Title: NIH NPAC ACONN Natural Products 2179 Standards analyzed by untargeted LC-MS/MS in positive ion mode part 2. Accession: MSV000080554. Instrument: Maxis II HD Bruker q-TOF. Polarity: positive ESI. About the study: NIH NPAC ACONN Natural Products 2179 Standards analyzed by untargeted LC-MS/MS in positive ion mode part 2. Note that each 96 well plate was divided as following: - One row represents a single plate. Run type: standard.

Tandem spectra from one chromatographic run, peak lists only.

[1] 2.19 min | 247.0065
90.903: 128
125.002: 159
140.997: 193
143.013: 541
143.985: 290
153.895: 200
159.008: 999
168.919: 189
168.991: 419
171.906: 530
171.974: 100
186.930: 567
187.003: 543
189.915: 155

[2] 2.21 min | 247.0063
90.903: 126
108.912: 96
125.002: 180
125.974: 71
140.996: 150
143.013: 449
143.983: 407
153.895: 169
159.008: 999
168.918: 346
168.992: 197
171.906: 326
186.928: 520
187.002: 829

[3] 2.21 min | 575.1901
94.065: 101
124.041: 581
146.062: 999
165.058: 130
174.061: 358
192.066: 139
202.053: 103
275.035: 130
325.079: 128
343.092: 259
344.105: 119
367.128: 404
395.128: 490
413.137: 344

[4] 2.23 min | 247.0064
90.903: 143
125.001: 122
140.995: 170
143.013: 414
143.983: 408
153.894: 177
159.007: 999
168.917: 215
168.995: 349
171.904: 265
173.084: 94
186.928: 649
187.002: 675
189.914: 152

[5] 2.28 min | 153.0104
74.931: 91
78.996: 376
88.962: 86
97.007: 999
101.013: 228
104.994: 304
109.010: 235
110.019: 236
118.987: 114
123.010: 316
132.016: 144
140.979: 126
141.015: 302
141.991: 140

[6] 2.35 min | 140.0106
78.997: 230
80.992: 83
87.998: 70
88.984: 83
97.008: 999
99.001: 453
108.994: 132
109.998: 109
122.971: 76
124.965: 308
125.955: 63
125.972: 136
127.001: 83
127.958: 125

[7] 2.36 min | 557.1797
158.061: 479
185.072: 685
186.079: 371
279.076: 266
281.092: 999
282.096: 178
333.123: 505
349.119: 448
351.133: 944
352.139: 224
395.125: 489
511.174: 221
513.188: 433
557.179: 284

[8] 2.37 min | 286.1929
90.924: 49
91.054: 999
92.061: 149
111.084: 72
124.991: 40
134.984: 60
145.061: 73
152.970: 73
167.120: 109
181.925: 58
194.129: 188
248.103: 67
258.060: 54
269.239: 30

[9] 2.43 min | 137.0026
76.998: 51
77.987: 269
86.003: 438
86.111: 42
86.992: 999
91.046: 34
94.957: 40
95.010: 931
95.999: 946
100.001: 77
104.014: 467
116.007: 375
116.995: 77
125.013: 109

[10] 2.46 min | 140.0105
76.966: 113
78.996: 118
80.989: 228
90.988: 152
97.007: 999
99.004: 887
107.969: 95
108.985: 124
110.008: 289
117.011: 113
118.015: 97
124.969: 94
125.002: 210
125.973: 184

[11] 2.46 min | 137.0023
74.009: 57
76.996: 52
77.987: 464
86.003: 232
86.992: 621
87.929: 40
88.931: 40
95.010: 977
95.128: 45
95.999: 999
104.015: 481
116.006: 244
122.934: 36
125.012: 82

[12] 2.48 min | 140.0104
78.996: 438
80.991: 140
87.990: 83
97.008: 628
98.004: 99
99.002: 999
115.005: 86
117.014: 106
118.017: 93
120.985: 103
124.966: 380
124.994: 109
125.974: 142
126.979: 119
